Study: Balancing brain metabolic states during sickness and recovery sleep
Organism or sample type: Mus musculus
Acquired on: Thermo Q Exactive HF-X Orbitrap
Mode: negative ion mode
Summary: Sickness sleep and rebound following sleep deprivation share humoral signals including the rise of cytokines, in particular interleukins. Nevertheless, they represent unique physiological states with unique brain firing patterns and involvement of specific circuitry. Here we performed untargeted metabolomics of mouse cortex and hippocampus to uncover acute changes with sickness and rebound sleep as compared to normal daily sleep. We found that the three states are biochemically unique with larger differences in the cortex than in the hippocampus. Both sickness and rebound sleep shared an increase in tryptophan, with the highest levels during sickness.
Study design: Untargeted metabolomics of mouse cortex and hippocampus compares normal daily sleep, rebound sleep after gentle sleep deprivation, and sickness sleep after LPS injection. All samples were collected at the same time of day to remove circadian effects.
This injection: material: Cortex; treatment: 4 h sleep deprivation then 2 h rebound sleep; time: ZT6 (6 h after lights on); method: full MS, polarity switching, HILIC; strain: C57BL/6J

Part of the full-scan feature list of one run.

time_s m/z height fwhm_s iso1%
583 328.9809 4.9e5 10 -
583 303.0528 2.9e5 7 -
584 247.0307 1.5e6 9 -
584 421.0644 6.3e5 7 -
584 67.3431 5.4e5 9 -
584 172.0251 4.2e5 10 -
584 303.0352 4.0e5 9 36
584 232.0103 3.6e5 8 -
584 67.3437 3.5e5 9 -
586 121.0294 4.1e6 9 -
586 273.0381 1.1e6 8 8
586 192.0179 4.9e5 8 -
587 143.1076 3.0e6 5 -
587 112.0515 1.9e6 7 -
587 89.0244 1.2e6 6 -
587 243.0274 1.0e6 8 -
587 637.0585 8.3e5 6 16
587 230.1145 5.4e5 8 -
587 322.0445 4.2e5 8 -
587 280.1037 4.1e5 9 -
587 103.9988 3.7e5 81 -
588 93.0345 4.1e6 12 -
588 138.0196 3.8e6 9 -
588 129.0920 2.3e6 6 -
588 239.0343 1.5e6 9 8
588 613.1404 1.2e6 9 22
588 145.0141 7.4e5 5 -
588 177.0403 3.2e5 10 -
589 346.0557 3.3e6 8 11
589 134.0471 3.0e6 7 5
589 219.1753 2.9e6 9 -
589 503.9996 1.7e6 7 9
589 212.5074 1.3e6 6 15
589 853.0528 1.1e6 6 25
589 448.0041 8.6e5 6 9
589 601.9866 5.0e5 7 15
589 240.0183 4.5e5 7 -
589 194.9057 4.0e5 11 -
590 207.0145 1.1e6 18 8
590 106.5066 7.0e5 8 -
590 290.9676 6.9e5 9 -
590 106.5078 5.1e5 8 -
590 774.0705 4.0e5 6 -
591 101.0607 4.4e6 19 -
591 134.0472 2.9e6 8 5
591 171.1390 1.4e6 30 -
591 101.0243 1.3e6 4 -
591 173.0162 9.8e5 8 -
591 589.0234 5.7e5 4 -
591 106.0410 5.5e5 6 -
591 567.0413 2.9e5 6 -
592 157.1233 4.1e6 7 -
592 145.0141 2.1e6 6 5
592 488.0589 4.9e5 6 -
592 426.0354 3.5e5 9 -
593 138.0196 3.8e6 12 -
593 229.0118 3.8e6 10 5
593 303.0128 9.9e5 6 -
593 217.9890 7.3e5 6 -
593 340.9975 6.3e5 4 -
593 351.0995 4.0e5 7 -
593 422.0504 3.3e5 4 -
595 179.0560 2.9e6 3 -
595 297.9553 4.6e5 6 -
596 129.0920 2.3e6 8 -
596 219.9780 9.4e5 8 -
596 259.9705 6.4e5 6 -
596 379.0077 3.7e5 6 -
596 141.0087 3.6e5 9 -
596 445.0167 3.3e5 7 -
597 196.8947 2.6e6 17 -
597 102.0559 9.6e5 26 -
597 574.9619 3.4e5 7 -
597 813.9586 3.2e5 4 -
598 84.0090 1.9e6 9 -
598 335.9656 9.0e5 8 -
598 672.9393 5.9e5 6 -
599 101.0607 4.3e6 11 -
599 143.1076 3.2e6 4 -
599 158.9252 2.9e6 4 -
599 87.0087 1.0e6 7 -
599 457.8882 7.2e5 11 -
599 194.9404 7.2e5 8 -
599 433.9423 6.6e5 9 -
599 181.0611 4.1e5 3 -
599 770.9167 4.0e5 6 -
600 219.1753 3.3e6 25 -
600 531.9195 1.1e6 8 -
600 629.8963 5.0e5 7 -
601 390.9003 4.2e6 10 -
601 322.0444 2.7e6 9 12
601 333.0591 1.6e6 9 7
601 488.8772 1.1e6 9 -
601 117.0192 1.1e6 16 -
601 420.0214 6.0e5 9 -
601 727.8740 3.3e5 7 -
601 179.0377 2.9e5 9 -
602 84.0090 1.8e6 7 -
602 125.0243 1.0e6 11 7
602 610.8001 9.2e5 10 -
602 141.0192 5.1e5 7 -
604 161.0454 4.0e6 8 6
604 194.9517 1.0e6 11 -
604 194.9505 8.2e5 9 -
604 194.9685 8.2e5 10 -
604 326.9887 6.1e5 15 -
604 99.0086 5.0e5 10 -
604 176.9405 4.1e5 9 -
604 194.9390 3.4e5 11 -
605 512.8227 3.7e6 10 5
605 277.0328 3.4e6 10 5
605 143.1076 2.9e6 8 -
605 398.8859 1.1e6 9 -
605 96.9610 8.9e5 10 -
605 202.9322 4.4e5 9 -
605 194.9229 4.3e5 8 -
605 78.9604 4.3e5 9 -
606 216.9283 2.1e6 19 -
606 89.0244 1.5e6 19 7
606 314.9053 1.1e6 16 -
606 316.8688 9.5e5 12 -
606 135.9450 5.4e5 15 -
606 178.9516 3.7e5 10 -
607 254.9132 2.6e6 28 -
607 272.9335 1.7e6 16 -
607 236.9026 1.2e6 26 -
607 308.0574 7.7e5 33 -
607 412.8822 6.8e5 13 -
607 285.0186 6.3e5 8 -
607 298.8582 3.5e5 12 -
608 138.0195 3.8e6 11 -
608 334.8795 3.1e6 11 5
608 370.9103 7.5e5 15 -
608 71.0138 5.4e5 6 -
608 321.0632 3.8e5 6 -
608 231.0985 3.8e5 8 -
608 436.8277 3.1e5 13 -
609 157.1233 4.1e6 36 -
609 101.0607 4.0e6 7 -
609 129.0920 2.5e6 21 -
609 356.9993 2.0e6 8 -
609 133.0266 1.5e6 4 7
609 238.9769 1.1e6 7 -
609 133.0027 9.4e5 6 -
609 133.0100 6.9e5 8 -
609 394.8558 5.3e5 27 -
609 261.0380 4.0e5 9 -
610 275.0216 1.7e6 7 9
610 230.9910 1.6e6 9 -
610 274.0253 4.0e5 7 -
610 72.9931 3.3e5 11 -
610 279.5665 2.9e5 8 -
610 237.9806 2.9e5 8 22
611 89.0244 2.8e6 10 -
611 560.1405 1.4e6 8 20
613 115.0763 4.5e6 11 -
613 138.0195 4.0e6 4 -
613 84.0090 1.8e6 8 -
613 231.1349 1.2e6 9 12
613 71.0138 7.5e5 7 -
613 116.0069 5.4e5 10 -
614 105.9358 3.0e5 45 -
615 138.0195 3.9e6 7 -
615 266.0881 4.5e5 9 -
616 221.0601 1.5e6 9 7
618 135.0298 4.2e6 6 5
618 189.0516 5.4e5 8 -
618 106.0410 4.5e5 5 -
619 196.8947 1.3e6 26 -
619 168.9907 4.0e5 8 -
620 387.0099 1.1e6 8 9
620 205.0352 8.2e5 5 -
620 464.9969 3.3e5 8 -
622 138.0195 3.6e6 7 -
622 535.0374 4.1e5 12 -
623 319.0433 2.8e6 9 7
623 174.9470 1.5e6 24 -
623 314.8801 5.6e5 16 -
623 417.0203 3.5e5 8 -
624 219.1753 2.9e6 6 -
625 143.1076 3.0e6 8 -
626 282.0201 7.5e5 9 -
627 101.0607 4.2e6 10 -
627 152.9862 2.9e5 15 -
628 93.0345 4.0e6 61 -
628 129.0920 2.3e6 11 -
628 241.0118 5.0e5 8 -
628 217.9624 3.3e5 8 -
628 289.1152 3.3e5 8 -
630 115.0763 4.6e6 12 -
630 121.0294 4.0e6 6 -
630 166.9936 1.7e6 23 3
630 265.1478 4.0e5 44 -
630 96.9772 3.6e5 28 -
630 625.9477 3.2e5 9 -
631 527.9703 6.3e5 9 -
632 429.0875 2.7e6 9 9
632 426.0222 1.3e6 9 12
632 263.4752 5.8e5 9 -
632 527.9578 5.6e5 9 17
632 252.4905 5.5e5 8 -
633 180.5216 9.7e5 9 -
633 460.0277 6.2e5 10 10
633 480.9723 3.3e5 8 -
633 425.0806 3.2e5 10 -
633 500.9719 3.2e5 8 -
634 129.0920 2.2e6 6 -
634 538.0148 7.8e5 9 18
634 112.9855 5.9e5 28 -
634 536.0689 4.8e5 8 19
634 384.0325 3.8e5 9 -
636 101.0607 4.3e6 14 -
636 143.1076 3.3e6 44 -
636 194.9465 2.2e6 7 -
636 73.0294 1.9e6 25 -
636 132.0301 7.3e5 18 -
637 174.0407 3.2e6 21 -
637 174.9471 1.5e6 15 -
637 314.8897 1.1e6 28 -
637 252.9242 3.2e5 10 -
639 241.0595 1.3e6 10 6
639 116.9284 9.2e5 9 -
639 194.9057 8.6e5 15 -
640 96.9601 6.2e5 38 -
640 170.9968 4.0e5 44 -
641 356.9993 2.1e6 8 7
641 519.0521 1.2e6 7 13
641 275.0885 1.2e6 7 10
641 336.9998 5.5e5 8 -
641 416.9660 5.4e5 8 -
641 378.9812 4.4e5 8 -
642 434.9862 1.9e6 9 9
642 234.9234 1.5e6 12 -
642 184.9855 1.4e6 3 -
642 116.9284 8.0e5 6 -
642 86.9746 5.8e5 32 -
642 313.0039 5.4e5 7 -
643 165.0404 2.6e6 10 5
643 209.0302 2.3e6 9 6
643 563.1134 1.1e6 5 20
643 102.0559 8.5e5 37 -
643 202.9879 5.1e5 6 -
643 294.9153 4.2e5 11 -
643 325.0652 3.1e5 5 -
644 401.0601 2.5e6 6 10
644 401.0509 4.8e5 5 -
644 252.9340 4.4e5 14 -
644 96.0090 4.0e5 7 -
645 115.0763 4.6e6 30 -
645 157.1232 3.9e6 44 -
645 151.0380 3.8e6 8 18
645 274.8820 3.1e6 8 -
645 392.8768 1.4e6 9 -
645 489.0762 9.0e5 4 -
645 372.9024 8.2e5 3 -
645 548.8662 7.4e5 8 -
645 374.8660 7.1e5 7 -
645 146.0458 6.5e5 24 -
646 101.0607 4.6e6 26 -
646 129.0920 2.8e6 27 -
646 726.7949 1.8e6 4 -
646 130.0326 7.8e5 4 -
646 448.8975 6.5e5 17 -
648 184.9855 4.4e6 8 -
649 174.9457 2.3e6 4 -
649 156.9343 7.5e5 19 -
649 536.9133 7.4e5 6 -
650 350.9306 3.5e6 12 -
650 174.9468 3.5e6 6 -
650 174.9649 3.0e6 7 -
650 174.9688 2.7e6 14 -
650 174.9415 2.6e6 11 -
650 350.9724 2.2e6 12 -
650 174.9667 2.2e6 13 -
650 151.0399 7.7e5 28 -
651 173.9489 3.9e6 12 -
651 878.8140 3.8e6 36 -
651 106.9646 2.7e6 11 -
651 548.8542 2.7e6 10 19
651 138.9354 2.6e6 12 -
651 185.9414 2.4e6 8 -
651 966.7958 2.3e6 36 -
651 205.9386 1.8e6 11 -
651 724.8182 8.7e5 12 -
651 703.8522 7.0e5 12 -
651 131.7240 6.9e5 16 -
652 87.7320 3.6e6 13 -
652 790.8319 2.4e6 29 -
652 196.9149 1.0e6 14 -
652 80.9632 9.3e5 9 -
652 403.8319 7.9e5 16 -
652 238.9751 5.5e5 16 -
652 249.8845 5.4e5 14 -
652 107.4650 5.1e5 9 -
653 156.9297 4.1e6 11 -
653 87.4762 2.7e6 13 -
653 156.9403 2.1e6 8 -
653 550.8425 1.3e6 16 -
653 93.0012 9.8e5 20 -
653 76.9797 6.6e5 10 -
653 188.9356 4.4e5 7 -
654 95.9799 4.6e6 12 -
654 174.9635 4.3e6 7 -
654 350.9078 3.8e6 11 -
654 156.9520 1.2e6 17 -
654 115.0399 9.7e5 18 -
654 78.9649 9.7e5 9 -
654 86.9771 9.2e5 9 -
654 131.7225 8.5e5 12 -
654 286.8966 8.3e5 12 -
654 205.9133 7.9e5 6 -
654 350.8828 7.5e5 10 -
654 372.9020 6.2e5 13 -
654 76.9793 5.2e5 16 -
654 967.2973 5.2e5 19 -
654 374.8869 4.9e5 14 -
654 96.9945 4.7e5 12 -
655 350.9103 4.3e6 10 -
655 156.9613 3.9e6 12 -
655 174.9482 2.6e6 16 -
655 350.9397 8.2e5 10 -
655 879.3157 6.7e5 11 103
655 220.1786 5.2e5 19 -
657 86.9683 2.3e6 8 -
657 175.6323 1.6e6 10 -
657 174.2846 1.6e6 10 -
657 78.9567 8.6e5 11 -
657 116.0797 4.7e5 11 -
658 386.8575 5.7e5 8 -
661 80.9746 5.5e5 299 -
662 174.9696 2.1e6 18 -
662 234.9357 7.1e5 11 -
662 76.9700 4.9e5 10 -
662 116.9641 3.1e5 13 -
663 88.9879 1.0e6 9 -
663 967.7978 4.1e5 15 -
664 139.0229 3.6e5 26 -
665 174.9766 3.2e6 3 -
667 173.0092 1.5e6 10 -
667 129.0192 1.1e6 10 -
667 85.0294 6.1e5 18 -
668 138.9705 3.0e6 9 -
668 84.0090 2.1e6 69 -
669 96.9695 3.4e6 6 -
669 86.9814 7.7e5 7 -
669 156.0303 4.3e5 40 -
669 254.9134 3.6e5 10 -
669 161.0454 2.9e5 16 -
670 138.0195 3.5e6 26 -
670 889.8015 3.9e5 11 -
671 121.0294 4.3e6 43 -
671 174.9734 2.9e6 7 -
671 273.9234 4.7e5 10 -
671 68.2319 4.1e5 12 -
671 68.2324 3.5e5 11 -
672 194.9273 4.2e6 8 -
672 448.8880 2.3e6 12 -
672 350.9375 4.9e5 11 -
673 93.0345 4.0e6 10 -
673 216.9252 7.3e5 17 -
673 98.9558 6.5e5 9 -
673 482.9611 5.8e5 9 -
673 98.0246 4.0e5 63 -
673 196.9232 4.0e5 4 -
674 275.0173 1.5e6 8 -
674 791.3333 2.9e5 27 -
675 101.0607 4.2e6 8 -
675 96.9695 3.4e6 4 -
675 450.9812 1.0e6 8 -
675 137.0049 3.0e5 7 -
677 93.0345 3.6e6 10 -
677 174.9830 3.3e5 20 -
678 191.0196 3.7e6 3 -
678 442.0168 1.3e6 9 10
678 112.0403 3.3e5 32 -
679 96.9695 3.1e6 6 -
679 129.0920 2.2e6 20 -
680 143.1076 3.2e6 17 -
681 121.0293 3.8e6 8 -
681 176.9357 2.1e6 48 -
682 111.0086 2.3e6 4 -
682 134.0471 9.0e5 274 -
683 192.0229 4.4e6 6 23
683 101.0607 4.3e6 8 -
683 138.0195 4.1e6 13 -
683 87.0450 3.5e6 22 -
684 174.9990 5.7e5 7 -
684 147.0297 3.8e5 12 -
687 111.0086 4.1e6 9 6
687 138.0195 3.8e6 3 -
687 366.9835 1.2e6 10 -
687 528.8640 4.4e5 62 -
688 174.9751 3.5e6 11 -
688 219.1753 3.3e6 69 -
688 106.0409 4.3e5 9 -
689 156.9409 5.1e5 7 -
689 190.9977 4.4e5 9 -
690 96.9695 3.2e6 13 -
691 138.0195 3.8e6 7 -
692 305.8752 5.9e5 11 39
